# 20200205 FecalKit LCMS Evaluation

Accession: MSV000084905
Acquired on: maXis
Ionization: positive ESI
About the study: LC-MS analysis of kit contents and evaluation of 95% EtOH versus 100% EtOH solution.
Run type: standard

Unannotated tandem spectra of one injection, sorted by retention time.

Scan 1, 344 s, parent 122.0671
-----
(122.0704,100)
(113.9365,18)
(99.9195,6)
(112.9391,5)
(90.9171,4)
(108.9161,4)
(115.9202,3)
(88.9779,2)
(100.9153,2)
(107.0450,2)
-----

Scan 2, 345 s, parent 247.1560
-----
(124.0614,100)
(148.0669,15)
(224.9233,14)
(221.1303,10)
(128.9703,9)
(203.1212,9)
(229.9866,9)
(206.1219,9)
(163.1269,8)
(182.9117,8)
(158.9083,8)
(227.8962,8)
(142.9538,7)
(163.9149,7)
-----

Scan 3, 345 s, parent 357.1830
-----
(327.1670,100)
(293.1753,32)
(130.9544,23)
(278.8643,22)
(203.0199,22)
(212.8840,22)
(291.8065,21)
(300.8312,21)
(149.0354,20)
(171.0999,20)
(81.0370,20)
(145.0271,20)
(248.9329,19)
(158.8568,18)
-----

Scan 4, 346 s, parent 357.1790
-----
(357.1798,100)
(327.1689,13)
(297.0366,12)
(355.1461,11)
(291.9167,10)
(330.8800,10)
(355.1971,10)
(187.0128,10)
(274.9238,8)
(314.0539,8)
(195.0502,8)
(196.8829,8)
(290.0196,8)
(299.1477,8)
-----

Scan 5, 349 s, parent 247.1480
-----
(124.0624,100)
(203.1176,15)
(185.1072,14)
(204.8671,12)
(172.0260,10)
(211.0954,10)
(186.9294,9)
(212.9919,9)
(221.1291,8)
(100.9402,8)
(206.9454,8)
(124.0015,8)
(231.0135,7)
(165.0952,7)
-----

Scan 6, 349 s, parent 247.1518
-----
(124.0614,100)
(212.1297,21)
(125.0638,9)
(202.9793,8)
(206.9991,8)
(233.9365,7)
(189.0143,7)
(100.9434,7)
(184.9749,7)
(172.9817,7)
(201.0711,7)
(162.8733,6)
(206.1173,6)
(231.9546,6)
-----

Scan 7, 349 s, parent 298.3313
-----
(223.9571,100)
(249.1091,84)
(236.9741,80)
(218.0720,71)
(238.9601,71)
(150.9421,69)
(195.0855,69)
(230.9502,67)
(252.8504,67)
(146.0845,63)
(186.2068,63)
(214.9005,60)
(176.9615,59)
(173.1106,57)
-----

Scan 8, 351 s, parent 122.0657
-----
(113.9387,100)
(99.9185,32)
(95.9246,22)
(79.0231,21)
(106.0411,17)
(94.9258,16)
(112.9380,15)
(115.9202,15)
(84.9272,15)
(90.9182,14)
(107.0453,14)
(80.9077,11)
(109.9158,11)
-----

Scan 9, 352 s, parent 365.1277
-----
(365.1282,100)
(363.1562,9)
(277.1626,8)
(189.0996,8)
(125.0302,8)
(228.9500,7)
(306.9711,7)
(341.0735,7)
(299.8481,7)
(326.0693,7)
(299.0235,7)
(113.0003,6)
(139.0152,6)
(300.9188,6)
-----

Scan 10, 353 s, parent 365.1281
-----
(365.1281,100)
(206.9389,12)
(323.9380,9)
(161.0773,7)
(231.0112,7)
(147.0096,7)
(363.1460,7)
(363.1666,7)
(304.3116,7)
(357.7955,6)
(287.9277,6)
(321.8999,6)
(176.0990,6)
(266.9087,6)
-----

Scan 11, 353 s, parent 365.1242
-----
(365.1295,100)
(172.8053,13)
(363.1667,13)
(210.9906,11)
(267.1156,11)
(263.2152,10)
(311.0052,10)
(135.0522,9)
(308.8627,9)
(337.0737,9)
(147.0977,9)
(180.0810,9)
(299.9966,9)
(318.9221,9)
-----

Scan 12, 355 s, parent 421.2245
-----
(421.2270,100)
(400.4729,23)
(419.1830,17)
(247.0266,15)
(190.0298,14)
(215.0439,14)
(180.9110,14)
(266.8168,11)
(321.1345,11)
(220.9266,11)
(319.1814,10)
(343.9420,10)
(368.8776,10)
(100.0552,10)
-----

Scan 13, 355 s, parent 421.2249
-----
(421.2247,100)
(148.9881,17)
(285.8269,12)
(135.0612,10)
(175.1311,10)
(362.1479,10)
(381.6733,9)
(345.1091,9)
(146.9621,9)
(226.9263,9)
(98.9444,9)
(80.9141,8)
(350.1292,8)
(379.0097,8)
-----

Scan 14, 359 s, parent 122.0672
-----
(122.0710,100)
(113.9361,17)
(99.9184,8)
(112.9378,7)
(80.9091,3)
(90.9174,3)
(109.9156,2)
(108.9195,1)
-----

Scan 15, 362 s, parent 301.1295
-----
(301.1282,100)
(251.9757,15)
(157.0861,12)
(181.0614,11)
(169.0654,9)
(118.9757,9)
(138.9910,9)
(214.9443,8)
(280.9128,8)
(295.8593,8)
(174.9285,8)
(289.9565,8)
(80.9164,8)
(139.0518,8)
-----

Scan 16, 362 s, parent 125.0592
-----
(84.9296,100)
(83.0275,45)
(125.0630,45)
(102.9406,8)
(114.9369,8)
(85.9096,7)
(115.9185,7)
-----

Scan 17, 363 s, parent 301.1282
-----
(301.1263,100)
(250.9560,9)
(243.1019,9)
(299.3482,9)
(193.0695,9)
(234.8358,9)
(119.0552,8)
(175.0939,8)
(185.0618,8)
(185.0786,8)
(281.9478,8)
(173.0398,7)
(148.8807,7)
(213.9116,7)
-----

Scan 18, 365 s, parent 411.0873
-----
(411.0863,100)
(367.9189,8)
(366.9941,8)
(359.2529,8)
(382.8806,8)
(379.1995,6)
(384.1634,6)
(123.0911,5)
(386.0039,5)
(150.0337,5)
(335.2415,5)
(234.0303,5)
(242.9630,5)
(375.3088,5)
-----

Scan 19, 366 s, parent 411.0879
-----
(411.0877,100)
(341.1874,4)
(85.0704,3)
(342.8646,3)
(235.2277,3)
(386.9223,3)
(318.0837,3)
(313.1901,3)
(363.0028,3)
(409.2062,3)
(250.9264,3)
(198.8895,3)
(312.9669,2)
(373.1876,2)
-----

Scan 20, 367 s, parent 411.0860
-----
(411.0884,100)
(204.8716,6)
(409.1760,6)
(234.9070,6)
(278.8878,6)
(322.0807,6)
(353.1452,5)
(157.0614,5)
(237.1054,5)
(286.8022,5)
(97.0333,5)
(231.2358,5)
(260.9160,5)
(294.0980,5)
-----

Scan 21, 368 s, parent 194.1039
-----
(135.0193,100)
(151.9227,18)
(154.0215,17)
(191.0950,15)
(151.9627,14)
(99.9567,13)
(112.9654,12)
(148.9567,11)
(168.9897,11)
(153.1152,10)
(180.0997,10)
(95.0545,9)
(146.0602,9)
(151.1659,6)
-----

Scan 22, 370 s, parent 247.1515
-----
(124.0612,100)
(125.0640,11)
(84.9299,11)
(247.1514,10)
(194.1094,10)
(206.1234,9)
(212.1261,9)
(203.1185,9)
(243.9442,6)
(232.0029,6)
(193.9713,5)
(174.0137,5)
(221.1289,5)
(95.0584,5)
-----

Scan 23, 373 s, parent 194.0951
-----
(135.0227,100)
(151.9245,44)
(185.1065,21)
(123.0558,20)
(97.9631,18)
(150.9855,17)
(136.8956,16)
(157.0058,16)
(99.9558,15)
(151.9559,14)
(136.9591,14)
(98.9428,13)
(176.9848,13)
(89.0343,12)
-----

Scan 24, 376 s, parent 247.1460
-----
(124.0611,100)
(148.0628,29)
(221.1334,28)
(166.9420,12)
(168.0645,11)
(124.0378,10)
(197.1114,9)
(205.0087,9)
(110.9611,9)
(226.0578,9)
(177.0721,9)
(102.9402,8)
(185.1113,8)
(225.0062,8)
-----

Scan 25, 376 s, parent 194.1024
-----
(135.0182,100)
(130.9829,46)
(125.9393,28)
(135.0427,28)
(134.8604,26)
(80.9111,26)
(137.0283,24)
(82.9141,22)
(81.9933,21)
(152.9972,21)
(107.9302,16)
(152.9168,16)
(151.9142,16)
-----

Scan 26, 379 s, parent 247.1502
-----
(124.0612,100)
(212.1278,19)
(247.1471,12)
(194.1187,8)
(148.9250,6)
(211.9296,5)
(220.9906,4)
(185.1149,4)
(206.0850,4)
(242.0794,4)
(212.8182,4)
(150.9843,4)
(166.9925,4)
(189.0963,4)
-----

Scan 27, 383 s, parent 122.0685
-----
(122.0704,100)
(113.9377,12)
(112.9371,4)
(105.0438,3)
(97.9032,3)
(117.9259,3)
(97.9833,2)
(111.9434,2)
(80.9093,2)
(109.9135,2)
(97.9235,2)
(95.9231,2)
(103.0234,2)
(120.0529,1)
-----

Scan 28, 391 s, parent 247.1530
-----
(124.0623,100)
(212.1230,13)
(194.1185,10)
(203.1230,10)
(125.0643,6)
(206.1261,5)
(213.1256,5)
(120.0565,4)
(221.1417,4)
(165.0389,4)
(190.0999,4)
(156.9623,4)
(199.8960,4)
(157.0767,4)
-----

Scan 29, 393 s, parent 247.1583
-----
(124.0611,100)
(247.1553,36)
(212.1266,25)
(228.9775,10)
(203.1180,8)
(221.0305,7)
(160.9025,7)
(206.1239,7)
(220.8945,7)
(227.0568,7)
(179.0852,6)
(228.0131,6)
(211.0620,6)
(235.0743,6)
-----

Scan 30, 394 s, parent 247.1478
-----
(124.0624,100)
(125.0646,32)
(203.1185,11)
(221.1299,10)
(178.0395,8)
(236.0937,7)
(131.0119,7)
(157.0096,7)
(178.8681,7)
(134.0075,6)
(194.1235,6)
(140.0501,6)
(212.1240,6)
(186.9892,6)
-----

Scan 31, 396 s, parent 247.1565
-----
(124.0608,100)
(247.1533,17)
(212.1275,11)
(194.1184,9)
(203.1210,9)
(148.0685,8)
(165.0947,7)
(203.9625,7)
(213.1293,7)
(209.9300,6)
(212.0291,5)
(225.0835,5)
(156.0859,5)
(184.9653,5)
-----

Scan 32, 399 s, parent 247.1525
-----
(124.0599,100)
(212.1258,25)
(247.1495,24)
(203.1289,11)
(148.0638,10)
(146.9778,10)
(134.8761,8)
(198.0513,7)
(215.1337,7)
(206.1165,6)
(80.9181,6)
(140.9818,6)
(178.7865,6)
(221.1365,6)
-----

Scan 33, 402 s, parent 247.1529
-----
(124.0602,100)
(221.1322,17)
(247.1549,13)
(212.1272,7)
(203.1334,7)
(168.9265,6)
(165.0927,5)
(186.1039,5)
(189.0942,5)
(212.8332,5)
(170.0849,4)
(84.9293,4)
(138.9764,4)
(194.1024,4)
-----

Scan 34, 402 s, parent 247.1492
-----
(124.0611,100)
(221.1333,17)
(125.0647,16)
(212.1299,11)
(224.1433,11)
(206.1256,11)
(247.1526,8)
(194.1113,5)
(202.1408,5)
(143.0618,5)
(205.0529,5)
(176.1030,5)
(189.1006,5)
(148.0611,5)
-----

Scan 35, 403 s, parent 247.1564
-----
(124.0618,100)
(148.0619,21)
(221.1310,17)
(212.1279,16)
(125.0649,9)
(203.1207,9)
(165.0899,8)
(231.0895,7)
(185.1018,6)
(116.9030,5)
(131.0611,5)
(134.9934,5)
(83.0534,5)
(175.0857,5)
-----

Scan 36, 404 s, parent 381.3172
-----
(181.9372,100)
(196.8823,100)
(123.0578,70)
(126.0106,69)
(158.0148,69)
(167.9700,69)
(79.0225,67)
(291.2198,67)
(188.8992,64)
(165.0598,61)
(253.0987,61)
(341.8987,61)
(303.9758,59)
(80.9166,56)
-----

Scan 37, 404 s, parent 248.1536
-----
(124.0606,100)
(125.0642,14)
(248.1556,11)
(206.1239,9)
(191.0132,8)
(176.1045,8)
(212.1102,7)
(160.0623,6)
(222.9943,6)
(245.0966,6)
(226.9452,6)
(228.1184,6)
(231.0797,6)
(178.9387,6)
-----

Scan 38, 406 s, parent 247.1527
-----
(124.0609,100)
(212.1273,18)
(247.1511,14)
(221.1403,11)
(185.1085,10)
(148.0551,6)
(166.0929,5)
(154.0724,5)
(128.9613,4)
(176.0982,4)
(229.0343,4)
(134.9529,4)
(225.9017,4)
(83.0279,4)
-----

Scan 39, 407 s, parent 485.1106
-----
(485.1087,100)
(483.2462,14)
(169.0764,8)
(388.8495,7)
(176.9191,6)
(406.1431,6)
(437.2278,6)
(164.9657,6)
(268.0843,6)
(335.8519,5)
(235.0059,5)
(311.1309,5)
(138.9454,5)
(214.1959,5)
-----

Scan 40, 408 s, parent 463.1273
-----
(297.0710,100)
(299.0491,88)
(207.0146,84)
(225.0260,77)
(223.0459,56)
(281.0370,52)
(283.0184,29)
(371.0920,28)
(224.0506,28)
(298.0753,27)
(282.0390,25)
(300.0471,23)
(359.0273,23)
(357.0662,21)
-----

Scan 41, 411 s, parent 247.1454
-----
(124.0611,100)
(125.0623,12)
(165.0915,10)
(194.1104,7)
(221.1320,7)
(114.9629,6)
(204.1318,6)
(191.0782,5)
(176.1012,5)
(112.9468,5)
(203.1185,4)
(206.1267,4)
(212.1285,4)
(127.0507,4)
-----

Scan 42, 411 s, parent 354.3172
-----
(331.2904,100)
(313.2787,34)
(332.2927,32)
(99.0307,20)
(75.9986,19)
(239.1109,16)
(166.9580,15)
(263.0556,15)
(194.9795,14)
(313.1959,14)
(294.9515,14)
(245.0470,13)
(297.1286,12)
(175.0009,12)
-----

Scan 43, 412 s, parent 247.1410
-----
(124.0620,100)
(125.0628,11)
(149.0626,9)
(148.0647,9)
(212.1311,8)
(194.0779,6)
(171.0997,5)
(125.0316,5)
(221.0072,4)
(227.1432,3)
(210.0891,3)
(140.0432,3)
(182.9517,3)
(211.0642,3)
-----

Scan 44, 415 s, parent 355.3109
-----
(331.2943,100)
(129.0492,18)
(114.0536,17)
(333.2939,17)
(332.2968,16)
(85.0705,14)
(169.0624,13)
(130.0603,12)
(85.0319,12)
(90.9465,12)
(331.1289,11)
(342.0891,11)
(353.2595,11)
(218.8822,10)
-----

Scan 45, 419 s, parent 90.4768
-----
(86.9734,100)
(77.9677,62)
(82.9659,40)
(87.9740,34)
(78.9670,26)
(87.9942,12)
(81.9820,7)
-----

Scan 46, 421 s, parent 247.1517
-----
(124.0611,100)
(212.1274,19)
(203.1218,14)
(247.1517,12)
(221.1303,11)
(206.1234,10)
(194.1064,8)
(148.0704,7)
(125.0669,5)
(176.1067,4)
(215.1279,4)
(200.0692,3)
(202.1220,3)
(130.9750,3)
-----

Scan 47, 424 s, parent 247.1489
-----
(124.0615,100)
(247.1519,16)
(212.1281,12)
(221.1320,8)
(125.0634,7)
(206.1239,7)
(203.1210,6)
(107.0342,6)
(194.1144,5)
(189.0918,5)
(176.1055,3)
(157.8717,3)
(182.0974,3)
(236.0141,3)
-----

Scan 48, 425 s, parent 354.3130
-----
(331.2933,100)
(354.3094,47)
(313.2829,24)
(313.1535,15)
(80.9170,14)
(169.0675,13)
(332.3014,13)
(76.9721,13)
(271.0882,13)
(118.0090,12)
(308.8933,12)
(220.9231,12)
(184.8179,11)
(321.3547,11)
-----

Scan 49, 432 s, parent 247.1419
-----
(124.0605,100)
(125.0609,13)
(203.1186,10)
(194.1183,6)
(189.0920,6)
(148.0665,6)
(211.1128,5)
(100.9438,5)
(198.1062,4)
(197.0075,4)
(148.9228,3)
(197.0466,3)
(151.0568,3)
(108.0533,3)
-----

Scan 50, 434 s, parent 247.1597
-----
(124.0611,100)
(148.0659,13)
(125.0640,11)
(194.1143,9)
(185.1042,8)
(212.1244,8)
(206.1189,6)
(176.1025,5)
(169.1089,5)
(214.0570,4)
(221.1329,4)
(159.0757,4)
(213.1340,4)
(224.1377,4)
-----

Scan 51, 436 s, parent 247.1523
-----
(124.0611,100)
(125.0650,13)
(203.1208,11)
(148.0632,10)
(247.1530,10)
(212.1272,9)
(221.1348,8)
(229.1333,4)
(194.1161,4)
(206.1265,4)
(177.0632,3)
(84.9962,3)
(87.0128,3)
(195.1123,3)
-----

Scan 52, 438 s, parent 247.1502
-----
(124.0615,100)
(203.1178,10)
(212.1260,7)
(206.1258,6)
(165.0920,5)
(221.1341,4)
(230.1266,3)
-----

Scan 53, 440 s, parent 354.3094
-----
(331.2927,100)
(354.3124,55)
(313.2784,32)
(332.3079,28)
(97.0747,20)
(295.2722,19)
(113.0530,19)
(147.0624,17)
(129.0474,14)
(131.0654,13)
(265.0952,11)
(314.2851,11)
(108.9986,10)
(99.0334,10)
-----

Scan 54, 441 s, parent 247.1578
-----
(124.0615,100)
(148.0646,11)
(212.1249,10)
(125.0633,9)
(221.1331,8)
(107.0311,6)
(193.1045,5)
(215.1268,5)
(241.0765,5)
(144.0726,4)
(86.0738,4)
(127.1194,4)
(203.1182,4)
(165.0892,4)
-----

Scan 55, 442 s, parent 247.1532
-----
(124.0618,100)
(247.1540,24)
(212.1265,18)
(125.0638,10)
(194.1150,5)
(206.1190,3)
-----

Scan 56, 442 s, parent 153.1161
-----
(153.1161,100)
(104.9350,9)
(130.9446,7)
(133.9065,5)
-----

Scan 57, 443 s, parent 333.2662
-----
(333.2654,100)
(316.7214,7)
(218.9904,6)
(266.1387,6)
(314.1595,6)
(95.0134,6)
(275.0790,5)
(172.0267,5)
(203.0868,5)
(267.1406,5)
(277.0894,5)
(308.8889,5)
(274.1547,5)
(257.9615,4)
-----

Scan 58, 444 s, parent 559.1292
-----
(559.1324,100)
(522.3833,11)
(532.9876,11)
(254.0982,10)
(194.0366,9)
(535.1212,9)
(514.9183,9)
(178.0748,9)
(256.8666,9)
(391.2885,9)
(255.1052,8)
(497.2920,8)
(379.9880,8)
(399.8696,8)
-----

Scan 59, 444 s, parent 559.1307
-----
(559.1293,100)
(161.1141,4)
(121.0723,3)
(206.9832,3)
(391.9634,3)
(501.2305,3)
(162.9708,3)
(301.2046,3)
(515.3583,3)
(132.9625,3)
(458.9107,3)
(310.1124,2)
(426.2065,2)
(511.9861,2)
-----

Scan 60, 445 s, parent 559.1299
-----
(559.1301,100)
(301.2004,2)
(373.0905,2)
(302.2031,2)
(123.0541,1)
(329.3029,1)
(225.0630,1)
(319.1669,1)
(557.4009,1)
(224.0461,1)
(266.9835,1)
(356.0620,1)
(478.9192,1)
(191.0462,1)
-----

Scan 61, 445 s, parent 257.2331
-----
(257.2337,100)
(85.0709,38)
(85.0321,11)
(108.1247,11)
(97.0369,11)
(173.1345,11)
(109.0727,11)
(89.0282,10)
(95.0569,10)
(117.0656,9)
(199.0027,8)
(191.0547,7)
(83.0534,7)
(228.8570,6)
-----

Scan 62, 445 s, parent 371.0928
-----
(355.0616,100)
(284.9993,38)
(356.0609,30)
(266.9833,24)
(299.0419,15)
(369.1467,15)
(267.9827,14)
(123.0173,12)
(281.0272,11)
(357.0662,9)
(265.0087,9)
(368.4173,8)
(183.0420,7)
(148.0356,7)
-----

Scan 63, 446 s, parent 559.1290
-----
(559.1281,100)
(373.0927,3)
(301.1951,2)
(267.9804,1)
(358.0603,1)
(208.0140,1)
(371.0968,1)
(223.0425,1)
(286.9882,1)
(256.1093,1)
(270.9631,1)
(302.1138,1)
(357.0582,1)
(374.0873,1)
-----

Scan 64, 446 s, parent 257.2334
-----
(257.2312,100)
(85.0690,19)
(89.0306,16)
(103.0454,15)
(95.0554,10)
(97.0633,8)
(198.9999,8)
(223.1916,8)
(83.0514,6)
(117.0559,6)
(177.1528,5)
(219.1921,5)
(116.0859,5)
(121.0403,5)
-----

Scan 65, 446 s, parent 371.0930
-----
(355.0623,100)
(284.9970,32)
(250.9508,22)
(357.0545,21)
(356.0620,18)
(299.0568,14)
(283.0192,13)
(369.2064,13)
(285.9980,13)
(266.9809,11)
(369.4145,11)
(287.9962,9)
(310.1664,9)
(178.9427,9)
-----

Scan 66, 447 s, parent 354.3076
-----
(331.2932,100)
(354.3108,49)
(313.2768,28)
(332.2961,15)
(76.9726,11)
(117.9667,9)
(85.0697,8)
(204.0477,8)
(90.0100,7)
(256.9509,7)
(324.0528,7)
(146.0815,7)
(226.9294,7)
(227.2599,7)
-----

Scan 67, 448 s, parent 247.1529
-----
(124.0606,100)
(247.1510,23)
(125.0631,14)
(126.0621,7)
(212.1270,7)
(203.1264,6)
(206.1235,6)
(221.1287,4)
(191.0115,3)
(164.0806,3)
(220.9285,3)
(114.9143,3)
(205.0629,3)
(131.0422,3)
-----

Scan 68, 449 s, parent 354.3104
-----
(331.2958,100)
(354.3098,98)
(313.2802,26)
(266.2111,21)
(113.0464,20)
(76.9758,18)
(266.1216,17)
(99.0330,15)
(349.6559,14)
(333.3153,13)
(352.1704,13)
(316.1785,13)
(230.2068,12)
(84.0610,12)
-----

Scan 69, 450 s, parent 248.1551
-----
(124.0616,100)
(125.0624,18)
(206.1252,9)
(165.0961,9)
(148.0641,7)
(185.1205,7)
(124.0390,6)
(162.9516,5)
(111.0549,5)
(194.1200,5)
(180.0127,4)
(123.0545,4)
(203.1199,4)
(239.2586,4)
-----

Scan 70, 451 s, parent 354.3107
-----
(331.2904,100)
(354.3107,34)
(332.2908,28)
(129.0495,24)
(313.2808,20)
(314.2850,18)
(95.0556,17)
(103.0298,17)
(99.0349,14)
(123.0165,12)
(133.0860,12)
(279.1059,10)
(313.3091,9)
(233.0678,9)
-----

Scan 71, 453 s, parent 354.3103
-----
(331.2926,100)
(354.3055,38)
(313.2833,28)
(113.0529,16)
(279.1555,13)
(295.2644,13)
(75.9941,12)
(182.1759,11)
(122.0422,11)
(334.1962,11)
(74.9954,10)
(85.0684,10)
(147.0591,9)
(153.1403,9)
-----

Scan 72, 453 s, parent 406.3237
-----
(406.3242,100)
(360.3155,12)
(86.0647,10)
(361.0646,10)
(80.9893,10)
(279.1110,10)
(404.2971,9)
(207.0820,8)
(301.1775,8)
(353.8753,8)
(359.2866,8)
(295.1742,7)
(152.9534,7)
(153.0287,7)
-----

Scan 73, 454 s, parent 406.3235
-----
(406.3220,100)
(360.3170,13)
(349.1441,11)
(191.0517,11)
(366.7587,10)
(364.9560,10)
(347.9806,9)
(291.1135,9)
(319.0163,9)
(239.0713,9)
(355.0904,9)
(212.8611,8)
(113.0304,8)
(215.0848,8)
-----

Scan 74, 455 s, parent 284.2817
-----
(284.2833,100)
(80.9188,33)
(90.9469,22)
(213.8665,18)
(128.0851,13)
(228.1905,13)
(240.2121,13)
(123.0682,13)
(239.0459,13)
(102.9829,11)
(259.9541,11)
(282.2694,11)
(89.0461,9)
(163.0616,9)
-----

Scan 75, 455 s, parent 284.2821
-----
(284.2830,100)
(109.0720,8)
(81.0396,6)
(116.0534,6)
(200.9583,6)
(82.9150,5)
(265.2521,5)
(148.1024,5)
(164.9952,5)
(282.1606,5)
(127.0866,5)
(165.9008,5)
(173.9764,4)
(158.1293,4)
-----

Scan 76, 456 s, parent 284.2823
-----
(284.2823,100)
(102.0621,11)
(242.1337,11)
(137.0380,8)
(223.0840,7)
(115.0643,6)
(123.0923,6)
(85.0722,6)
(174.9820,6)
(133.0758,6)
(225.1662,6)
(101.0316,5)
(211.8683,5)
(115.9285,5)
-----

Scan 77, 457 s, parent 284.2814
-----
(284.2828,100)
(269.1300,13)
(139.0552,12)
(109.0739,11)
(178.0775,11)
(227.1968,11)
(265.2419,11)
(227.0182,10)
(249.8934,10)
(243.1162,10)
(248.9379,10)
(88.0416,9)
(97.0348,9)
(197.0569,9)
-----

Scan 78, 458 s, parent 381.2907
-----
(381.2917,100)
(338.3305,30)
(177.0659,19)
(379.1652,15)
(139.0525,14)
(184.8741,13)
(119.0626,12)
(123.0149,12)
(95.0564,12)
(128.0455,12)
(280.8249,11)
(126.0742,11)
(138.0385,11)
(313.8096,10)
-----

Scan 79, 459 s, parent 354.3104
-----
(331.2939,100)
(354.3075,68)
(313.2827,47)
(314.2816,29)
(352.1743,17)
(349.3003,17)
(83.0536,16)
(99.0321,16)
(147.0579,13)
(113.0504,12)
(109.0713,12)
(180.1182,12)
(76.9723,12)
(86.0739,12)
-----

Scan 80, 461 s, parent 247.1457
-----
(124.0611,100)
(148.0623,28)
(125.0643,7)
(165.0948,7)
(212.1216,6)
(189.0948,5)
(80.9166,5)
(149.0691,4)
(176.1066,4)
(107.0331,3)
(170.9763,3)
(235.0276,3)
-----

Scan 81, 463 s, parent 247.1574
-----
(124.0620,100)
(125.0650,18)
(148.0659,13)
(206.1236,8)
(165.0931,7)
(185.1037,5)
(212.1273,5)
(177.0830,4)
(175.0925,4)
(176.1043,4)
(80.9179,3)
-----

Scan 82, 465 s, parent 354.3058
-----
(331.2942,100)
(354.3104,47)
(313.2792,29)
(295.2698,28)
(101.0128,26)
(332.2958,19)
(89.0122,18)
(339.1607,9)
(99.0338,9)
(224.0772,9)
(85.0696,8)
(133.9399,8)
(111.0358,7)
(295.1694,7)
-----

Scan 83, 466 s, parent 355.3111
-----
(331.2898,100)
(332.2957,59)
(313.2776,41)
(115.0305,27)
(97.0697,26)
(99.0333,23)
(111.0369,22)
(333.2973,21)
(167.0455,21)
(101.0133,20)
(117.0444,20)
(147.0591,18)
(355.3096,17)
(170.1242,16)
-----

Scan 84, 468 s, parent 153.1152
-----
(153.1161,100)
(95.0197,6)
-----

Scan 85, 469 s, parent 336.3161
-----
(319.2896,100)
(336.3152,91)
(235.2244,42)
(149.1110,31)
(83.0551,29)
(147.0947,27)
(198.1726,26)
(123.0903,26)
(135.0940,22)
(85.0716,22)
(301.2767,21)
(205.1747,21)
(95.0574,21)
(321.2973,21)
-----

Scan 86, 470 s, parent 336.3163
-----
(336.3114,100)
(319.2881,95)
(95.0559,58)
(86.0307,56)
(80.9156,41)
(81.0372,38)
(242.8337,38)
(85.0700,37)
(321.3045,37)
(301.2841,34)
(223.2011,27)
(213.0655,26)
(167.9696,23)
(218.9145,23)
-----

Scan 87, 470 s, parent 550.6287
-----
(550.6215,100)
(298.3354,28)
(302.8496,9)
(531.4548,6)
(157.0674,6)
(494.0385,6)
(517.4595,6)
(522.8544,5)
(295.1024,5)
(123.0124,5)
(407.2346,5)
(363.1777,5)
(409.7947,5)
(548.3436,4)
-----

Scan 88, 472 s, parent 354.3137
-----
(354.3143,100)
(331.2935,71)
(313.2823,49)
(314.2878,37)
(127.0696,32)
(332.2950,29)
(101.0149,17)
(281.1033,16)
(295.1008,14)
(100.0385,13)
(140.0056,13)
(153.0658,13)
(176.0968,13)
(314.9453,12)
-----

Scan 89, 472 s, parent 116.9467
-----
(76.0078,100)
(92.9225,60)
-----

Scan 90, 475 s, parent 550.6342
-----
(550.6309,100)
(298.3293,9)
(299.3459,5)
(505.4162,5)
(515.3959,5)
(101.0340,5)
(96.8989,5)
(443.2261,5)
(267.1154,5)
(395.1635,4)
(197.0613,4)
(171.0830,4)
(243.0923,4)
(334.1126,4)
-----

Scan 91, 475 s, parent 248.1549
-----
(124.0616,100)
(125.0662,11)
(165.0922,8)
(185.1069,4)
(206.1216,4)
(148.0625,3)
-----
